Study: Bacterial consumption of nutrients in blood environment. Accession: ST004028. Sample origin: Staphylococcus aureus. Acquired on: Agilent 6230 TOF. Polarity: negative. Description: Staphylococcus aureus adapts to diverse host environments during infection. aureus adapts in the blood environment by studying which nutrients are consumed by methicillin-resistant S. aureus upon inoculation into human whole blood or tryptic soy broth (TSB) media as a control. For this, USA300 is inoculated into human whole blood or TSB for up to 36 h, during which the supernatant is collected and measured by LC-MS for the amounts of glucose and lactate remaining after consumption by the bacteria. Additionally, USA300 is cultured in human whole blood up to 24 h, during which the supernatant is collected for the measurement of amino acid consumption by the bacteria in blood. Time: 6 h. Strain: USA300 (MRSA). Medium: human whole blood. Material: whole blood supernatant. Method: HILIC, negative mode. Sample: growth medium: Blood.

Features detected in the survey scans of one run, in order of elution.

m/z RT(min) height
374.905 4.80 6.7e3
170.944 4.81 2.1e4
293.043 4.81 1.8e4
204.969 4.81 1.7e4
332.925 4.81 1.2e4
103.976 4.81 9.5e3
414.901 4.81 6.5e3
121.943 4.83 1.3e4
316.944 4.83 1.0e4
366.923 4.83 6.3e3
218.961 4.84 1.5e4
355.918 4.84 1.2e4
88.004 4.84 1.0e4
153.973 4.84 9.8e3
271.954 4.84 9.7e3
157.010 4.84 9.2e3
165.015 4.84 6.0e3
235.956 4.86 2.3e4
830.586 4.86 1.4e4
264.935 4.86 1.2e4
541.139 4.86 8.1e3
539.138 4.88 1.0e4
837.165 4.88 8.6e3
138.860 4.88 6.5e3
268.907 4.88 6.4e3
549.165 4.88 6.2e3
271.063 4.89 9.3e3
366.928 4.89 6.1e3
915.182 4.89 5.9e3
665.213 4.91 2.5e4
769.177 4.91 2.0e4
847.193 4.91 1.5e4
763.188 4.91 1.1e4
242.038 4.91 1.1e4
118.926 4.91 9.9e3
759.148 4.91 9.2e3
761.146 4.91 6.9e3
348.920 4.91 6.6e3
219.069 4.91 6.3e3
728.208 4.93 1.2e4
258.916 4.94 9.2e3
281.028 4.96 1.9e4
1094.475 4.96 1.0e4
243.036 4.96 9.7e3
195.933 4.96 7.8e3
831.591 4.96 7.3e3
553.154 4.96 6.2e3
327.042 4.96 6.2e3
194.964 4.98 2.5e4
276.927 4.98 2.2e4
111.853 4.98 1.2e4
356.913 4.98 1.2e4
798.251 4.98 1.1e4
137.011 4.98 9.9e3
289.959 4.99 1.7e4
440.117 4.99 1.5e4
251.029 4.99 1.4e4
539.232 4.99 1.0e4
174.016 4.99 9.5e3
378.100 4.99 8.2e3
372.910 5.01 3.4e4
362.101 5.01 3.0e4
389.121 5.01 2.3e4
293.938 5.01 2.2e4
301.926 5.01 1.6e4
271.068 5.01 1.6e4
326.121 5.01 1.6e4
329.026 5.01 7.7e3
234.992 5.03 2.2e4
174.981 5.03 1.2e4
425.236 5.03 1.2e4
256.939 5.03 1.1e4
258.918 5.03 1.0e4
333.066 5.03 8.8e3
259.126 5.03 8.7e3
257.046 5.03 8.3e3
345.007 5.03 8.1e3
889.592 5.03 6.0e3
319.917 5.04 2.6e4
263.069 5.04 2.5e4
136.937 5.04 1.2e4
270.058 5.04 1.2e4
296.901 5.04 8.0e3
379.152 5.04 6.7e3
889.585 5.04 6.0e3
299.053 5.06 1.2e4
380.094 5.06 8.2e3
218.024 5.06 7.8e3
573.490 5.06 7.5e3
405.118 5.06 6.4e3
111.013 5.06 6.0e3
200.020 5.08 3.2e4
294.915 5.08 3.2e4
268.007 5.08 2.6e4
317.922 5.08 2.1e4
176.045 5.08 2.0e4
135.894 5.08 1.8e4
174.075 5.08 1.7e4
221.989 5.08 1.7e4
238.938 5.08 1.6e4
426.184 5.08 1.4e4
348.166 5.08 1.3e4
232.055 5.08 9.9e3
321.915 5.08 8.9e3
236.926 5.08 8.7e3
423.116 5.08 8.0e3
418.086 5.08 7.9e3
369.057 5.08 7.2e3
278.904 5.08 6.9e3
428.136 5.08 6.7e3
189.989 5.09 2.1e4
339.061 5.09 1.2e4
190.067 5.09 1.2e4
288.062 5.09 1.1e4
309.033 5.09 8.2e3
309.110 5.09 7.8e3
1022.599 5.09 7.6e3
90.126 5.09 7.6e3
215.922 5.09 6.3e3
286.137 5.09 6.3e3
88.040 5.11 3.3e4
425.174 5.11 2.1e4
299.927 5.11 8.3e3
309.985 5.11 8.2e3
373.911 5.11 6.8e3
308.099 5.13 2.0e4
346.076 5.13 1.8e4
373.098 5.13 1.5e4
1049.719 5.13 1.3e4
124.973 5.13 1.2e4
307.999 5.13 1.1e4
417.075 5.13 1.1e4
323.052 5.13 9.9e3
137.005 5.13 9.0e3
103.001 5.13 8.5e3
411.151 5.13 7.5e3
255.039 5.13 7.2e3
137.892 5.14 6.7e3
310.096 5.16 1.1e4
455.248 5.16 1.1e4
241.056 5.16 8.4e3
177.060 5.16 6.6e3
164.070 5.18 2.6e4
383.124 5.18 2.5e4
231.932 5.18 1.6e4
517.250 5.18 1.2e4
313.142 5.18 8.4e3
629.380 5.18 7.8e3
424.095 5.18 7.1e3
604.312 5.18 7.0e3
855.600 5.18 6.9e3
207.007 5.18 6.7e3
160.058 5.18 6.3e3
180.064 5.19 3.0e4
278.122 5.19 2.9e4
461.213 5.19 2.7e4
485.259 5.19 2.4e4
318.111 5.19 2.3e4
512.270 5.19 2.1e4
312.171 5.19 2.1e4
238.016 5.19 2.1e4
239.056 5.19 1.9e4
448.225 5.19 1.7e4
472.235 5.19 1.6e4
262.056 5.19 1.6e4
384.129 5.19 1.1e4
157.976 5.19 9.9e3
486.251 5.19 9.6e3
534.252 5.19 9.6e3
550.210 5.19 9.5e3
122.970 5.19 9.4e3
129.019 5.19 8.9e3
410.147 5.19 7.3e3
518.241 5.19 6.1e3
523.228 5.21 2.4e4
539.234 5.21 2.3e4
231.093 5.21 2.1e4
204.004 5.21 2.0e4
102.055 5.21 1.6e4
117.019 5.21 1.1e4
379.164 5.21 1.1e4
442.192 5.21 1.0e4
322.131 5.21 7.8e3
513.254 5.21 7.2e3
300.151 5.21 7.2e3
273.070 5.23 3.5e4
195.052 5.23 2.1e4
293.043 5.23 2.0e4
337.064 5.23 1.4e4
384.030 5.23 1.1e4
128.034 5.23 9.0e3
224.950 5.24 3.4e4
175.047 5.24 3.2e4
178.942 5.24 2.6e4
236.015 5.24 2.3e4
247.967 5.24 2.1e4
174.956 5.24 1.9e4
254.958 5.24 1.6e4
677.543 5.24 1.5e4
138.859 5.24 1.1e4
